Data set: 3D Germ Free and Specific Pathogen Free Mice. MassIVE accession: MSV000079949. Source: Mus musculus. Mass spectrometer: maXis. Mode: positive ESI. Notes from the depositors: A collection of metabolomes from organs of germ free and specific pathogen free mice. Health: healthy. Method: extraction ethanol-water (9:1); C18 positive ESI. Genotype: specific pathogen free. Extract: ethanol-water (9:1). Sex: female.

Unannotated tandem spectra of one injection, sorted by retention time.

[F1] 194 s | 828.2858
106.0658: 415;
160.0386: 160;
174.0554: 221;
185.0753: 112;
192.0557: 95;
193.0533: 104;
211.0709: 121;
218.0313: 109;
274.8739: 102;
333.0838: 189;
350.1170: 999;
351.1172: 350;
352.1069: 185;
372.1078: 148;
437.4195: 95;
483.1708: 99;
499.0911: 95;
529.9838: 100;
560.0151: 93;
563.1949: 109;
637.4536: 97;
671.7036: 121

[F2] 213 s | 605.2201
155.0322: 118;
158.9925: 106;
167.0682: 100;
190.0982: 102;
223.0923: 104;
233.1162: 100;
249.1157: 128;
250.1173: 110;
251.1201: 100;
265.1388: 126;
293.0639: 157;
310.9389: 126;
329.2204: 114;
365.1282: 124;
405.8683: 104;
428.9955: 102;
447.7278: 133;
478.3933: 104;
508.7738: 104;
590.1682: 102;
603.2128: 226;
605.2158: 999

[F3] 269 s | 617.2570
125.0565: 85;
137.0994: 82;
140.9030: 82;
151.0854: 86;
153.0538: 82;
209.0831: 88;
231.1087: 76;
257.1136: 70;
275.0732: 78;
288.1137: 88;
308.0544: 85;
311.1779: 85;
317.0862: 72;
335.0981: 99;
353.1872: 82;
378.7416: 82;
393.2181: 79;
407.2478: 85;
409.0747: 73;
592.1412: 137;
615.2482: 78;
617.2565: 999

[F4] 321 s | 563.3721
143.1107: 181;
149.0932: 112;
165.0448: 118;
171.0487: 136;
221.1136: 114;
227.0829: 104;
231.0633: 136;
251.1269: 114;
266.2033: 106;
341.0289: 108;
346.3762: 146;
353.2131: 108;
379.2328: 124;
382.0446: 146;
382.8376: 118;
421.2661: 118;
435.2397: 120;
441.2320: 116;
455.8401: 108;
487.2914: 118;
561.3403: 110;
563.3736: 999

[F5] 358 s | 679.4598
110.0716: 168;
112.0765: 126;
125.0922: 147;
132.9740: 126;
137.0902: 166;
181.1644: 136;
184.0724: 164;
205.1213: 124;
245.0789: 119;
261.1920: 121;
263.1251: 121;
309.1022: 124;
323.2504: 128;
378.9779: 126;
452.2488: 141;
467.2214: 155;
483.2896: 145;
505.3107: 126;
593.2354: 226;
677.2804: 136;
677.4045: 124;
679.4617: 999

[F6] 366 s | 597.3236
107.0827: 109;
171.1008: 159;
189.1177: 185;
195.0999: 105;
199.1383: 107;
203.1019: 103;
211.0990: 346;
227.1305: 157;
231.0936: 121;
233.0893: 123;
249.7751: 103;
279.0789: 105;
306.1732: 132;
340.2146: 109;
341.1649: 105;
369.2274: 111;
409.2174: 168;
433.1399: 120;
516.8730: 112;
558.1731: 118;
595.3387: 175;
597.3265: 999

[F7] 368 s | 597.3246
97.1034: 81;
115.0784: 63;
121.0976: 57;
125.0989: 78;
163.0719: 60;
199.0965: 58;
211.0928: 74;
213.1036: 57;
227.1267: 133;
237.1312: 58;
249.1413: 56;
267.1712: 57;
364.2525: 59;
390.2168: 65;
407.2163: 60;
409.2196: 243;
427.2406: 56;
437.2124: 96;
438.2233: 81;
439.2184: 58;
516.9867: 56;
597.3228: 999

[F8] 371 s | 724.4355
100.0816: 66;
110.0757: 107;
127.1234: 70;
163.1098: 79;
183.1066: 83;
191.0672: 92;
207.1389: 68;
209.0745: 69;
279.7901: 77;
290.1418: 74;
292.9862: 79;
303.1685: 77;
369.1816: 73;
431.2514: 79;
437.1954: 999;
438.1985: 230;
439.2061: 100;
454.1697: 72;
483.2193: 77;
509.2502: 69;
549.1646: 76;
588.2827: 73

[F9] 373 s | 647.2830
110.0756: 121;
129.0920: 132;
133.0701: 135;
154.0957: 179;
212.1090: 139;
226.1343: 143;
227.1297: 159;
230.1395: 139;
291.1650: 163;
294.1951: 139;
313.1601: 135;
347.1905: 123;
406.0009: 123;
437.1440: 130;
437.1935: 999;
437.2550: 201;
438.1944: 282;
452.9417: 146;
502.2804: 121;
523.3782: 126;
540.5430: 137;
560.3069: 119

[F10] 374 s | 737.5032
134.8187: 168;
135.0830: 162;
166.0885: 134;
179.1446: 143;
211.1839: 148;
224.8719: 152;
227.1401: 200;
234.9840: 139;
297.0699: 159;
332.1201: 137;
334.1338: 143;
364.9012: 141;
437.1927: 738;
438.1926: 366;
453.1753: 137;
461.2978: 150;
488.2270: 157;
511.7746: 137;
565.9919: 157;
640.3386: 134;
641.2974: 207;
737.5011: 999

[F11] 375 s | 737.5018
117.0926: 122;
133.1070: 113;
157.1037: 100;
158.0844: 100;
169.1021: 109;
175.1367: 119;
184.0747: 126;
209.0028: 132;
212.0428: 104;
278.1568: 104;
302.2004: 117;
409.1840: 107;
428.2477: 109;
437.1953: 482;
438.1960: 226;
491.2934: 134;
571.1539: 111;
641.2853: 141;
699.2751: 136;
700.2287: 102;
719.3306: 102;
737.5015: 999

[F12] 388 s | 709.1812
140.0808: 60;
205.1183: 56;
221.0784: 71;
264.0834: 58;
274.0904: 62;
281.1884: 55;
306.9599: 66;
337.1036: 999;
338.1089: 381;
339.1170: 69;
355.1138: 69;
371.0709: 56;
391.0421: 86;
394.2911: 65;
399.0840: 141;
408.0064: 71;
409.0537: 90;
410.0570: 88;
417.0858: 94;
427.0676: 102;
548.4754: 64;
683.2059: 56

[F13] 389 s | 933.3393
113.0635: 64;
199.1411: 64;
210.1220: 64;
302.1620: 51;
312.2693: 50;
337.1023: 108;
345.1639: 55;
469.0430: 69;
472.5468: 48;
529.6273: 52;
548.3728: 59;
592.2475: 53;
619.2239: 999;
619.5638: 48;
620.2341: 262;
620.3402: 56;
621.2258: 187;
621.3216: 56;
622.2242: 98;
623.0570: 55;
637.0728: 53;
637.2413: 67

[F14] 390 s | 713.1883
136.0447: 101;
159.1156: 94;
283.1049: 98;
334.0863: 105;
337.1050: 999;
337.1487: 104;
338.1078: 610;
339.1107: 131;
369.2197: 105;
371.0695: 94;
373.1951: 102;
398.0751: 94;
399.0761: 884;
400.0741: 389;
401.0755: 138;
411.0583: 192;
412.0758: 131;
417.0880: 422;
418.0804: 154;
418.1509: 94;
599.3120: 99;
709.4212: 98

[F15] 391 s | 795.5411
84.0430: 97;
127.1145: 84;
133.1115: 106;
135.0889: 86;
143.0727: 103;
159.1332: 86;
175.1335: 123;
236.1799: 94;
322.7250: 92;
337.1013: 166;
338.1037: 89;
373.0761: 87;
379.2214: 93;
385.3467: 84;
407.0673: 89;
454.6951: 90;
459.2121: 82;
507.3499: 100;
605.3176: 89;
757.4677: 86;
790.5092: 86;
795.5427: 999

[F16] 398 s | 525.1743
73.0546: 107;
88.9155: 86;
95.0497: 92;
117.0700: 102;
121.0632: 87;
135.0774: 99;
163.0311: 92;
196.9062: 100;
211.0597: 103;
215.0755: 95;
227.0921: 94;
229.1397: 102;
233.0834: 116;
267.1483: 86;
270.1294: 99;
297.1247: 142;
306.2708: 94;
333.0965: 92;
337.2660: 95;
415.5050: 91;
457.2125: 95;
525.1703: 999

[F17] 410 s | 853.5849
117.0930: 198;
148.1167: 124;
155.0770: 143;
181.7829: 167;
231.1661: 122;
233.2077: 167;
239.0602: 122;
241.1393: 158;
271.0644: 148;
301.0435: 122;
303.9962: 136;
320.2052: 127;
337.1178: 124;
338.2156: 129;
357.1131: 148;
357.2183: 153;
413.1216: 124;
444.7592: 127;
505.3013: 165;
637.3387: 127;
813.2612: 153;
853.5828: 999

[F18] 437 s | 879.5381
95.0516: 98;
153.8542: 69;
181.1029: 65;
187.9151: 79;
189.1625: 68;
278.2131: 65;
363.2210: 88;
364.7684: 66;
365.1351: 999;
365.3115: 79;
366.1419: 353;
366.1897: 91;
376.1775: 73;
409.3167: 75;
473.0054: 75;
479.0251: 68;
537.3942: 245;
538.4009: 70;
539.3981: 83;
613.0257: 82;
745.3552: 71;
780.9205: 73

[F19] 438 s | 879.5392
133.0834: 145;
159.1159: 114;
189.1298: 101;
206.1390: 112;
223.1524: 112;
264.9049: 121;
277.1434: 130;
291.2199: 105;
312.8673: 100;
365.1370: 999;
366.1414: 183;
366.1958: 105;
367.1466: 170;
385.2458: 147;
447.1233: 109;
464.2445: 109;
465.2816: 103;
505.7669: 119;
537.2909: 103;
537.3962: 391;
707.8454: 100;
877.4686: 136

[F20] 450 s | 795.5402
123.1189: 152;
133.0885: 157;
137.0993: 190;
163.0640: 133;
184.0680: 112;
221.1403: 122;
222.1406: 115;
281.1115: 126;
309.1298: 119;
334.9588: 119;
395.1953: 150;
437.3366: 147;
456.1542: 157;
474.9653: 129;
493.3260: 161;
533.5457: 143;
537.3896: 126;
548.2330: 115;
610.3406: 147;
695.3600: 145;
747.3799: 199;
795.5424: 999

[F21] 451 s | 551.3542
121.1002: 141;
136.0076: 148;
142.0592: 150;
149.0835: 134;
166.0961: 171;
185.1673: 150;
209.1549: 130;
248.2943: 182;
277.2090: 139;
285.2091: 155;
287.1494: 141;
302.9641: 130;
339.1959: 130;
343.0620: 159;
352.1119: 162;
385.2373: 123;
418.9926: 123;
478.1983: 134;
483.3414: 168;
517.8856: 130;
549.3354: 141;
551.3511: 999

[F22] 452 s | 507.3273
89.0576: 121;
130.0628: 136;
133.0865: 115;
148.0900: 106;
215.0257: 111;
241.1392: 111;
255.1220: 115;
287.1359: 106;
289.1470: 115;
291.1820: 127;
307.1965: 154;
343.8687: 150;
347.2572: 117;
350.2047: 127;
369.1431: 115;
371.2429: 125;
412.7336: 108;
413.0486: 106;
416.1085: 165;
477.3075: 108;
491.3147: 121;
507.3296: 999

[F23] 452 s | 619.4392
115.0739: 81;
151.0169: 91;
181.9436: 81;
215.0927: 84;
215.1772: 86;
228.1265: 83;
250.1175: 91;
282.1556: 97;
296.0186: 94;
303.2686: 84;
319.2198: 105;
320.2904: 89;
322.6570: 91;
334.9587: 100;
339.1702: 83;
351.1129: 84;
500.1754: 104;
599.1462: 84;
601.2208: 89;
616.2133: 97;
617.4180: 152;
619.4355: 999

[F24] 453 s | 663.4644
93.0716: 130;
133.0816: 87;
143.0750: 85;
184.0706: 153;
184.9780: 85;
218.1500: 112;
251.1497: 82;
302.8292: 85;
303.1440: 118;
303.2825: 88;
349.2381: 95;
371.1624: 87;
380.2361: 127;
385.3036: 110;
388.2457: 83;
394.1921: 83;
501.2207: 95;
579.3964: 100;
639.0458: 102;
661.3577: 83;
661.3989: 97;
663.4664: 999

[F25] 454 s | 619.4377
126.1034: 114;
127.1099: 114;
145.0913: 89;
164.9299: 86;
181.0840: 89;
184.0761: 125;
223.1283: 120;
237.1125: 165;
244.1086: 91;
279.1519: 89;
290.1721: 92;
321.2018: 86;
337.0978: 88;
371.1686: 92;
477.7464: 99;
507.2602: 102;
521.3248: 91;
541.2598: 89;
617.2798: 92;
617.3489: 105;
617.4224: 131;
619.4407: 999

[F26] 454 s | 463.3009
109.0997: 99;
127.0360: 86;
143.1083: 96;
163.0767: 82;
173.9362: 99;
195.0666: 166;
207.0587: 96;
214.1143: 114;
219.9595: 79;
250.1050: 77;
275.0389: 81;
287.1697: 89;
287.9112: 87;
289.1673: 92;
309.8607: 102;
333.1913: 106;
337.1584: 141;
338.1058: 86;
343.2277: 86;
349.1899: 99;
460.2775: 87;
463.2990: 999

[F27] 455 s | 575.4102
85.1014: 85;
89.0541: 85;
112.0511: 95;
119.0852: 101;
229.1153: 83;
240.8521: 99;
251.0961: 87;
255.1410: 157;
280.2022: 83;
289.1469: 93;
297.9541: 88;
339.2303: 96;
370.1291: 96;
383.2348: 93;
387.2138: 93;
387.8674: 103;
413.2731: 88;
487.1947: 107;
493.2773: 99;
539.0650: 99;
561.3236: 85;
575.4088: 999

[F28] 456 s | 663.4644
137.0993: 101;
140.0712: 95;
141.1248: 69;
150.0998: 79;
245.1886: 99;
300.8434: 67;
304.2318: 91;
319.2524: 67;
366.2652: 85;
379.1554: 79;
379.2251: 94;
389.2781: 88;
433.3010: 77;
464.3806: 69;
505.3323: 92;
514.0700: 76;
526.4250: 83;
532.6461: 73;
534.0003: 99;
658.7786: 69;
661.4650: 85;
663.4619: 999

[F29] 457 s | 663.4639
107.0890: 43;
123.1189: 32;
125.1342: 33;
136.0632: 42;
175.1179: 36;
184.0707: 66;
209.1175: 53;
209.1577: 35;
227.1218: 35;
270.9563: 33;
323.2356: 38;
333.2292: 34;
347.2572: 34;
353.1862: 35;
365.2274: 40;
385.1818: 35;
408.3032: 34;
417.2974: 34;
538.2578: 40;
628.3522: 43;
637.4788: 38;
663.4622: 999

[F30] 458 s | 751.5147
121.1089: 74;
141.0870: 72;
172.0380: 98;
176.1242: 77;
178.1189: 73;
188.0838: 81;
262.9022: 69;
279.1584: 76;
301.1296: 91;
315.2444: 81;
351.2097: 69;
352.0670: 93;
355.2708: 73;
450.2972: 81;
468.2245: 69;
595.3618: 76;
621.3558: 94;
671.8892: 72;
717.2996: 86;
749.4374: 121;
749.5877: 81;
751.5151: 999
